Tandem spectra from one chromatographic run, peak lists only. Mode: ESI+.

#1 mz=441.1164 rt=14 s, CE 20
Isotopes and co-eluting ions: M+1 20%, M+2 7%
<peak mz="107.0555" i="100"/>
<peak mz="186.8739" i="74"/>
<peak mz="441.1112" i="67"/>

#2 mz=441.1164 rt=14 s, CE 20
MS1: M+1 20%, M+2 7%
<peak mz="129.0315" i="14"/>
<peak mz="130.0346" i="17"/>
<peak mz="238.1617" i="22"/>
<peak mz="335.0587" i="14"/>
<peak mz="336.0871" i="20"/>
<peak mz="441.1162" i="100"/>

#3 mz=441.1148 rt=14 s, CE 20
<peak mz="115.3573" i="86"/>
<peak mz="145.0091" i="86"/>
<peak mz="174.0745" i="86"/>
<peak mz="335.0823" i="100"/>

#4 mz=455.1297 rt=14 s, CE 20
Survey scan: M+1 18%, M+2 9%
<peak mz="455.1231" i="100"/>

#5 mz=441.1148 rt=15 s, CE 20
<peak mz="111.2276" i="22"/>
<peak mz="335.0823" i="21"/>
<peak mz="441.1211" i="100"/>

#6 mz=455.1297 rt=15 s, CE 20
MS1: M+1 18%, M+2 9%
<peak mz="194.1117" i="30"/>
<peak mz="201.0296" i="50"/>
<peak mz="291.1223" i="35"/>
<peak mz="455.1284" i="100"/>

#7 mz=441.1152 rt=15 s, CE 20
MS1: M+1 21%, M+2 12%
<peak mz="107.0562" i="38"/>
<peak mz="122.0789" i="100"/>
<peak mz="139.9239" i="32"/>
<peak mz="144.9991" i="79"/>
<peak mz="147.0050" i="33"/>
<peak mz="173.0222" i="30"/>
<peak mz="201.0224" i="38"/>
<peak mz="276.8974" i="29"/>

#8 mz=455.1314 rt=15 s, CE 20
<peak mz="212.9879" i="82"/>
<peak mz="339.8489" i="100"/>

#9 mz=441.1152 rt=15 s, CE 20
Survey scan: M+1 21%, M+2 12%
<peak mz="139.9172" i="32"/>
<peak mz="141.0490" i="100"/>
<peak mz="203.0454" i="31"/>

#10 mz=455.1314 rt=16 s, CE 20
<peak mz="107.0453" i="65"/>
<peak mz="185.1384" i="87"/>
<peak mz="220.9088" i="58"/>
<peak mz="283.1846" i="100"/>
<peak mz="453.1845" i="65"/>

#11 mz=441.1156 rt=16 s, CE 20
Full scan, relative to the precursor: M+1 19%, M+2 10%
<peak mz="107.0308" i="92"/>
<peak mz="107.0540" i="88"/>
<peak mz="115.0138" i="100"/>
<peak mz="122.9344" i="72"/>
<peak mz="159.0863" i="80"/>
<peak mz="183.8202" i="88"/>

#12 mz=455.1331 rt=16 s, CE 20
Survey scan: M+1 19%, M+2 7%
<peak mz="107.0580" i="39"/>
<peak mz="240.1093" i="41"/>
<peak mz="243.1254" i="84"/>
<peak mz="455.1270" i="100"/>

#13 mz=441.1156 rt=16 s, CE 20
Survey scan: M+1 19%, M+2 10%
<peak mz="145.0096" i="57"/>
<peak mz="180.1039" i="100"/>
<peak mz="335.0840" i="60"/>
<peak mz="441.1189" i="57"/>

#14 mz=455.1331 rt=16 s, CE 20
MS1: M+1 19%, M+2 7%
<peak mz="107.0518" i="100"/>
<peak mz="156.1031" i="46"/>
<peak mz="184.0790" i="63"/>
<peak mz="187.0426" i="44"/>
<peak mz="245.0646" i="61"/>
<peak mz="249.2970" i="44"/>
<peak mz="349.0762" i="56"/>
<peak mz="455.1305" i="83"/>

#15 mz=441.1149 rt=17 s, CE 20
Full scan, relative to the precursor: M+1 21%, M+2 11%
<peak mz="109.0317" i="29"/>
<peak mz="122.0769" i="19"/>
<peak mz="145.0049" i="32"/>
<peak mz="173.0265" i="58"/>
<peak mz="191.9470" i="21"/>
<peak mz="192.9485" i="15"/>
<peak mz="224.8750" i="23"/>
<peak mz="258.1204" i="21"/>
<peak mz="259.1002" i="18"/>
<peak mz="293.0746" i="100"/>
<peak mz="441.1155" i="37"/>

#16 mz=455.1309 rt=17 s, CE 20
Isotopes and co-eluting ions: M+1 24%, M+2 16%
<peak mz="136.9374" i="57"/>
<peak mz="141.1120" i="39"/>
<peak mz="327.0811" i="50"/>
<peak mz="350.1011" i="100"/>
<peak mz="455.1259" i="39"/>

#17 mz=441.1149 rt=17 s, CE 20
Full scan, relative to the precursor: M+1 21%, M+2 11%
<peak mz="107.0506" i="35"/>
<peak mz="173.0506" i="37"/>
<peak mz="184.0539" i="16"/>
<peak mz="202.0761" i="28"/>
<peak mz="279.1230" i="26"/>
<peak mz="441.1109" i="100"/>

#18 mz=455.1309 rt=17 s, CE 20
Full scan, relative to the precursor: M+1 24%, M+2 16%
<peak mz="127.0813" i="9"/>
<peak mz="129.1270" i="9"/>
<peak mz="137.8442" i="9"/>
<peak mz="145.0100" i="14"/>
<peak mz="298.2097" i="16"/>
<peak mz="387.1753" i="12"/>
<peak mz="455.1317" i="100"/>

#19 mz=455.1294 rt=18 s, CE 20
<peak mz="215.0719" i="62"/>
<peak mz="340.9340" i="100"/>
<peak mz="352.0838" i="79"/>
<peak mz="352.1952" i="100"/>

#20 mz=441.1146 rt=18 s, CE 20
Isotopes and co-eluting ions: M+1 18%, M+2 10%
<peak mz="107.0515" i="66"/>
<peak mz="108.0517" i="34"/>
<peak mz="122.0809" i="20"/>
<peak mz="129.1035" i="31"/>
<peak mz="173.0194" i="21"/>
<peak mz="185.0487" i="20"/>
<peak mz="397.0754" i="21"/>
<peak mz="441.1114" i="100"/>

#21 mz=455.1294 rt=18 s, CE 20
<peak mz="121.1059" i="51"/>
<peak mz="135.0785" i="100"/>
<peak mz="151.0479" i="37"/>
<peak mz="167.8827" i="42"/>
<peak mz="349.1077" i="37"/>
<peak mz="352.2092" i="78"/>
<peak mz="455.1303" i="34"/>

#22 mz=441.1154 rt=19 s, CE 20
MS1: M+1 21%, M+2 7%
<peak mz="107.0496" i="84"/>
<peak mz="115.0383" i="80"/>
<peak mz="172.1031" i="80"/>
<peak mz="172.9777" i="80"/>
<peak mz="263.1266" i="100"/>
<peak mz="277.8954" i="100"/>
<peak mz="441.1207" i="80"/>

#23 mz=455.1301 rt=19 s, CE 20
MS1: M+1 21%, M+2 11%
<peak mz="104.0518" i="26"/>
<peak mz="125.0959" i="41"/>
<peak mz="187.0390" i="100"/>
<peak mz="188.0709" i="97"/>
<peak mz="412.2130" i="86"/>
<peak mz="440.2261" i="26"/>

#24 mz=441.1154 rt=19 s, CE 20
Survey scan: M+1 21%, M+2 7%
<peak mz="107.0624" i="67"/>
<peak mz="115.0410" i="73"/>
<peak mz="122.0676" i="82"/>
<peak mz="171.0637" i="61"/>
<peak mz="203.0512" i="67"/>
<peak mz="276.8794" i="100"/>
<peak mz="350.1356" i="70"/>
<peak mz="350.3108" i="55"/>
<peak mz="412.2562" i="55"/>

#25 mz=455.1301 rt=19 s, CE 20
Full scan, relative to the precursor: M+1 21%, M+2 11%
<peak mz="120.0703" i="81"/>
<peak mz="209.1221" i="100"/>

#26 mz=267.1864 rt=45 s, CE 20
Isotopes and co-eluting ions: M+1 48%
<peak mz="139.0580" i="35"/>
<peak mz="140.0495" i="24"/>
<peak mz="166.0653" i="81"/>
<peak mz="167.0661" i="31"/>
<peak mz="167.0792" i="58"/>
<peak mz="168.0850" i="25"/>
<peak mz="182.0798" i="16"/>
<peak mz="182.0909" i="39"/>
<peak mz="183.0911" i="45"/>
<peak mz="183.1031" i="17"/>
<peak mz="184.0867" i="29"/>
<peak mz="184.1001" i="100"/>
<peak mz="211.1177" i="25"/>
<peak mz="211.1286" i="19"/>

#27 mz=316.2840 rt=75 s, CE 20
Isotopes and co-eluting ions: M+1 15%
<peak mz="255.1389" i="100"/>

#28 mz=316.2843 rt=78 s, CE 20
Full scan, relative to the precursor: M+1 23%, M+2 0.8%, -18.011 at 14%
<peak mz="203.0990" i="100"/>

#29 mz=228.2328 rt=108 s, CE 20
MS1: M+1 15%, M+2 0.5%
<peak mz="170.1129" i="22"/>
<peak mz="228.2299" i="100"/>

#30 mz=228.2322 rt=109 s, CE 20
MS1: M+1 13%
<peak mz="228.2340" i="100"/>

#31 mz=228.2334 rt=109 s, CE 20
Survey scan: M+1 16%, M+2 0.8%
<peak mz="163.0994" i="100"/>

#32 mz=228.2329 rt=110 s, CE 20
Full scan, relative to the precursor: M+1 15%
<peak mz="116.1053" i="100"/>
<peak mz="128.9605" i="62"/>

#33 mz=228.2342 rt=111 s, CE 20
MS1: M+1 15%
<peak mz="102.0932" i="100"/>

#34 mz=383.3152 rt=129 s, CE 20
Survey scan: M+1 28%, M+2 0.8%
<peak mz="137.1333" i="19"/>
<peak mz="146.1172" i="25"/>
<peak mz="155.1419" i="99"/>
<peak mz="173.1586" i="37"/>
<peak mz="215.0976" i="35"/>
<peak mz="228.0917" i="30"/>
<peak mz="383.3207" i="100"/>

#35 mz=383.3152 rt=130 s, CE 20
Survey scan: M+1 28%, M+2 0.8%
<peak mz="109.1096" i="43"/>
<peak mz="135.1073" i="38"/>
<peak mz="149.1312" i="39"/>
<peak mz="155.1390" i="75"/>
<peak mz="155.1461" i="100"/>

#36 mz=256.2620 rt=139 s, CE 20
<peak mz="102.0693" i="29"/>
<peak mz="111.1236" i="57"/>
<peak mz="121.1019" i="33"/>
<peak mz="123.1276" i="36"/>
<peak mz="156.9785" i="52"/>
<peak mz="228.0755" i="29"/>
<peak mz="256.2650" i="100"/>

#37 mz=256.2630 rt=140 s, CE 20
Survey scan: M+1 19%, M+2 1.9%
<peak mz="102.0797" i="18"/>
<peak mz="102.0935" i="100"/>
<peak mz="116.1066" i="98"/>
<peak mz="121.0995" i="29"/>
<peak mz="130.1272" i="44"/>

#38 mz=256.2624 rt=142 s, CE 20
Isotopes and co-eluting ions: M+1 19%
<peak mz="102.0940" i="35"/>
<peak mz="114.9445" i="38"/>
<peak mz="116.1071" i="100"/>
<peak mz="130.1362" i="23"/>
<peak mz="145.1456" i="21"/>
<peak mz="156.1627" i="14"/>
<peak mz="200.2095" i="20"/>
<peak mz="212.2423" i="23"/>

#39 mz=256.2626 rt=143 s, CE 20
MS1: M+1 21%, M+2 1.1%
<peak mz="116.1073" i="100"/>
<peak mz="186.1899" i="94"/>
<peak mz="228.2320" i="68"/>

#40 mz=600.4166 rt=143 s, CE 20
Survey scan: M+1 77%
<peak mz="121.1000" i="58"/>
<peak mz="131.0884" i="66"/>
<peak mz="143.0884" i="36"/>
<peak mz="144.0968" i="50"/>
<peak mz="145.0972" i="62"/>
<peak mz="167.1024" i="45"/>
<peak mz="171.1186" i="36"/>
<peak mz="173.1347" i="59"/>
<peak mz="185.1328" i="33"/>
<peak mz="195.1223" i="52"/>
<peak mz="197.1305" i="68"/>
<peak mz="199.1105" i="34"/>
<peak mz="211.1479" i="36"/>
<peak mz="233.1527" i="100"/>

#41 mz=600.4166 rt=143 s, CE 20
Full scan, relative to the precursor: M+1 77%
<peak mz="107.0845" i="76"/>
<peak mz="119.0865" i="57"/>
<peak mz="143.0865" i="58"/>
<peak mz="158.1037" i="57"/>
<peak mz="159.0891" i="57"/>
<peak mz="159.1136" i="72"/>
<peak mz="161.0998" i="70"/>
<peak mz="197.1294" i="59"/>
<peak mz="209.1266" i="99"/>
<peak mz="237.1343" i="66"/>
<peak mz="237.1611" i="71"/>
<peak mz="247.1448" i="62"/>
<peak mz="249.1677" i="86"/>
<peak mz="510.3260" i="100"/>

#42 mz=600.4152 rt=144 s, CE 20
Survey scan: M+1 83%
<peak mz="119.0852" i="50"/>
<peak mz="123.0825" i="50"/>
<peak mz="130.0837" i="43"/>
<peak mz="133.1007" i="47"/>
<peak mz="143.0815" i="51"/>
<peak mz="145.0993" i="84"/>
<peak mz="157.1025" i="100"/>
<peak mz="159.1125" i="50"/>
<peak mz="181.0849" i="69"/>
<peak mz="203.1353" i="46"/>
<peak mz="225.1677" i="45"/>
<peak mz="233.1568" i="43"/>
<peak mz="237.1696" i="45"/>
<peak mz="279.2088" i="51"/>

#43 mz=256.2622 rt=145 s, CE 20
<peak mz="114.9502" i="100"/>
<peak mz="138.9630" i="80"/>

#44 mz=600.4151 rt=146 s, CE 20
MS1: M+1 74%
<peak mz="105.0639" i="84"/>
<peak mz="121.1042" i="52"/>
<peak mz="131.0920" i="49"/>
<peak mz="133.0995" i="49"/>
<peak mz="145.1015" i="76"/>
<peak mz="157.1075" i="70"/>
<peak mz="171.1151" i="79"/>
<peak mz="172.1210" i="49"/>
<peak mz="173.1280" i="91"/>
<peak mz="195.1161" i="52"/>
<peak mz="197.1374" i="47"/>
<peak mz="209.1226" i="55"/>
<peak mz="268.1771" i="100"/>
<peak mz="365.2467" i="54"/>

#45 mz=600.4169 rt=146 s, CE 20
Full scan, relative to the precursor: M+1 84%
<peak mz="107.0876" i="80"/>
<peak mz="109.1047" i="48"/>
<peak mz="111.0849" i="63"/>
<peak mz="119.0905" i="100"/>
<peak mz="121.1018" i="76"/>
<peak mz="133.1043" i="42"/>
<peak mz="145.1023" i="93"/>
<peak mz="157.1012" i="63"/>
<peak mz="159.1164" i="48"/>
<peak mz="197.1330" i="43"/>
<peak mz="233.1490" i="95"/>
<peak mz="238.8096" i="49"/>
<peak mz="256.1910" i="45"/>
<peak mz="299.1939" i="59"/>

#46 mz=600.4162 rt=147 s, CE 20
<peak mz="121.1011" i="56"/>
<peak mz="133.1026" i="63"/>
<peak mz="143.0863" i="46"/>
<peak mz="145.1011" i="100"/>
<peak mz="151.0696" i="45"/>
<peak mz="157.0901" i="49"/>
<peak mz="157.0990" i="41"/>
<peak mz="159.1168" i="63"/>
<peak mz="167.1075" i="42"/>
<peak mz="171.1127" i="46"/>
<peak mz="171.1213" i="47"/>
<peak mz="179.1116" i="45"/>
<peak mz="197.1323" i="38"/>
<peak mz="233.1416" i="64"/>

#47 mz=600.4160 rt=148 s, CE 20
<peak mz="107.0848" i="78"/>
<peak mz="119.0857" i="100"/>
<peak mz="121.1003" i="90"/>
<peak mz="133.1047" i="53"/>
<peak mz="145.0999" i="65"/>
<peak mz="157.1023" i="71"/>
<peak mz="159.1162" i="75"/>
<peak mz="167.1072" i="81"/>
<peak mz="171.1187" i="85"/>
<peak mz="183.1171" i="55"/>
<peak mz="209.1320" i="88"/>
<peak mz="211.1481" i="63"/>
<peak mz="225.1683" i="52"/>
<peak mz="233.1547" i="56"/>

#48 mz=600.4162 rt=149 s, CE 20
<peak mz="119.0858" i="39"/>
<peak mz="121.1018" i="100"/>
<peak mz="133.1023" i="47"/>
<peak mz="143.0876" i="30"/>
<peak mz="145.1041" i="68"/>
<peak mz="157.1026" i="46"/>
<peak mz="159.1143" i="33"/>
<peak mz="163.1111" i="37"/>
<peak mz="167.1069" i="47"/>
<peak mz="171.1180" i="39"/>
<peak mz="183.1162" i="34"/>
<peak mz="207.1038" i="33"/>
<peak mz="209.1344" i="31"/>
<peak mz="233.1538" i="42"/>

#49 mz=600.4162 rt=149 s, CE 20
<peak mz="107.0885" i="84"/>
<peak mz="119.0866" i="72"/>
<peak mz="121.1027" i="76"/>
<peak mz="133.0986" i="70"/>
<peak mz="143.0843" i="45"/>
<peak mz="145.1014" i="90"/>
<peak mz="157.1000" i="87"/>
<peak mz="159.1188" i="50"/>
<peak mz="167.1078" i="100"/>
<peak mz="169.0973" i="70"/>
<peak mz="171.1185" i="64"/>
<peak mz="173.1293" i="47"/>
<peak mz="183.1206" i="45"/>
<peak mz="197.1305" i="81"/>

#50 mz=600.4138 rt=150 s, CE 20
<peak mz="105.0744" i="26"/>
<peak mz="107.0841" i="36"/>
<peak mz="109.1020" i="25"/>
<peak mz="119.0856" i="26"/>
<peak mz="121.1003" i="59"/>
<peak mz="133.1022" i="37"/>
<peak mz="145.0981" i="100"/>
<peak mz="157.1019" i="36"/>
<peak mz="159.1184" i="44"/>
<peak mz="167.1061" i="34"/>
<peak mz="171.1147" i="54"/>
<peak mz="197.1291" i="42"/>
<peak mz="211.1489" i="25"/>
<peak mz="233.1547" i="33"/>

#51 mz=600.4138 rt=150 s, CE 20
<peak mz="107.0856" i="86"/>
<peak mz="119.0849" i="84"/>
<peak mz="121.1029" i="100"/>
<peak mz="133.1009" i="72"/>
<peak mz="143.0851" i="58"/>
<peak mz="145.1034" i="100"/>
<peak mz="157.1004" i="95"/>
<peak mz="159.1206" i="63"/>
<peak mz="167.1052" i="66"/>
<peak mz="173.1350" i="60"/>
<peak mz="183.1187" i="57"/>
<peak mz="195.1169" i="56"/>
<peak mz="211.1508" i="51"/>
<peak mz="233.1539" i="50"/>

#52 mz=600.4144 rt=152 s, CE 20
<peak mz="105.0695" i="53"/>
<peak mz="107.0853" i="57"/>
<peak mz="119.0879" i="61"/>
<peak mz="121.1037" i="75"/>
<peak mz="133.1009" i="100"/>
<peak mz="145.1003" i="50"/>
<peak mz="145.1068" i="46"/>
<peak mz="157.1011" i="80"/>
<peak mz="159.1183" i="74"/>
<peak mz="167.1069" i="48"/>
<peak mz="173.1331" i="52"/>
<peak mz="183.1191" i="48"/>
<peak mz="197.1317" i="74"/>
<peak mz="233.1556" i="58"/>

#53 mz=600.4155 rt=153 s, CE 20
<peak mz="107.0855" i="50"/>
<peak mz="119.0851" i="66"/>
<peak mz="121.1014" i="67"/>
<peak mz="145.1004" i="81"/>
<peak mz="157.1012" i="67"/>
<peak mz="159.1155" i="100"/>
<peak mz="167.1040" i="50"/>
<peak mz="169.0961" i="42"/>
<peak mz="171.1183" i="52"/>
<peak mz="185.1337" i="45"/>
<peak mz="197.1321" i="48"/>
<peak mz="209.1334" i="44"/>
<peak mz="233.1547" i="54"/>
<peak mz="255.1803" i="45"/>

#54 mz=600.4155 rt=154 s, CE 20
<peak mz="109.1059" i="34"/>
<peak mz="119.0827" i="53"/>
<peak mz="121.1011" i="41"/>
<peak mz="133.1013" i="48"/>
<peak mz="145.1021" i="88"/>
<peak mz="157.1027" i="100"/>
<peak mz="171.1176" i="74"/>
<peak mz="173.1324" i="42"/>
<peak mz="185.1337" i="54"/>
<peak mz="195.1191" i="43"/>
<peak mz="199.1484" i="39"/>
<peak mz="209.1299" i="48"/>
<peak mz="221.1339" i="40"/>
<peak mz="233.1532" i="39"/>

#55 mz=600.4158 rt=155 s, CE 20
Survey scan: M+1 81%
<peak mz="107.0869" i="99"/>
<peak mz="119.0846" i="83"/>
<peak mz="121.1003" i="87"/>
<peak mz="133.1025" i="75"/>
<peak mz="143.0917" i="74"/>
<peak mz="145.1006" i="66"/>
<peak mz="157.1000" i="80"/>
<peak mz="167.1073" i="100"/>
<peak mz="169.1048" i="86"/>
<peak mz="183.1156" i="78"/>
<peak mz="185.1319" i="65"/>
<peak mz="213.1601" i="66"/>
<peak mz="227.1396" i="72"/>
<peak mz="341.1903" i="70"/>

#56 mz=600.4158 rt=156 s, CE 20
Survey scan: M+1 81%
<peak mz="105.0732" i="44"/>
<peak mz="107.0858" i="60"/>
<peak mz="119.0862" i="41"/>
<peak mz="121.1032" i="44"/>
<peak mz="131.0876" i="48"/>
<peak mz="145.1013" i="78"/>
<peak mz="157.1040" i="62"/>
<peak mz="159.1180" i="39"/>
<peak mz="171.1167" i="100"/>
<peak mz="223.1508" i="52"/>
<peak mz="227.1460" i="45"/>
<peak mz="233.1561" i="72"/>
<peak mz="309.1942" i="54"/>
<peak mz="373.2420" i="47"/>

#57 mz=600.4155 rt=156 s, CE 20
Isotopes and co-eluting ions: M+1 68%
<peak mz="105.0704" i="65"/>
<peak mz="107.0882" i="61"/>
<peak mz="119.0879" i="72"/>
<peak mz="121.1026" i="83"/>
<peak mz="133.1037" i="90"/>
<peak mz="145.1004" i="98"/>
<peak mz="157.1003" i="100"/>
<peak mz="196.1051" i="70"/>
<peak mz="197.1325" i="71"/>
<peak mz="199.1470" i="61"/>
<peak mz="209.1262" i="87"/>
<peak mz="221.1508" i="86"/>
<peak mz="227.1409" i="61"/>
<peak mz="255.1718" i="59"/>

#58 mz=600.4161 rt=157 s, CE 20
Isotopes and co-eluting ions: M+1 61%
<peak mz="107.0848" i="35"/>
<peak mz="119.0835" i="100"/>
<peak mz="121.1002" i="43"/>
<peak mz="145.1039" i="65"/>
<peak mz="151.0755" i="38"/>
<peak mz="157.1056" i="40"/>
<peak mz="159.1226" i="62"/>
<peak mz="167.1074" i="39"/>
<peak mz="169.1033" i="30"/>
<peak mz="171.1213" i="49"/>
<peak mz="185.1344" i="35"/>
<peak mz="195.1083" i="64"/>
<peak mz="239.1713" i="30"/>
<peak mz="352.2227" i="35"/>

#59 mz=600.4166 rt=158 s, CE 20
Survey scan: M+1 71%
<peak mz="107.0817" i="42"/>
<peak mz="133.0978" i="50"/>
<peak mz="147.1168" i="40"/>
<peak mz="157.0994" i="60"/>
<peak mz="159.1161" i="100"/>
<peak mz="171.1198" i="52"/>
<peak mz="172.1163" i="45"/>
<peak mz="173.1307" i="42"/>
<peak mz="185.1335" i="46"/>
<peak mz="197.1335" i="58"/>
<peak mz="203.1380" i="46"/>
<peak mz="209.1374" i="73"/>
<peak mz="213.1616" i="85"/>
<peak mz="221.1425" i="47"/>

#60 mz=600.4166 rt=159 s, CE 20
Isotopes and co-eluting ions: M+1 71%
<peak mz="105.0693" i="58"/>
<peak mz="119.0863" i="80"/>
<peak mz="121.1041" i="56"/>
<peak mz="133.1026" i="56"/>
<peak mz="145.1001" i="100"/>
<peak mz="157.1010" i="60"/>
<peak mz="161.1298" i="60"/>
<peak mz="167.1029" i="58"/>
<peak mz="169.1039" i="69"/>
<peak mz="171.1158" i="91"/>
<peak mz="173.1347" i="75"/>
<peak mz="197.1290" i="54"/>
<peak mz="221.1425" i="66"/>
<peak mz="255.1720" i="54"/>

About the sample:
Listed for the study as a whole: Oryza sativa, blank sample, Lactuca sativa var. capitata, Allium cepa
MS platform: Waters Xevo G2 Q-Tof
Run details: tissue: pericarp; organism: Cucurbita pepo var. melopepo
Data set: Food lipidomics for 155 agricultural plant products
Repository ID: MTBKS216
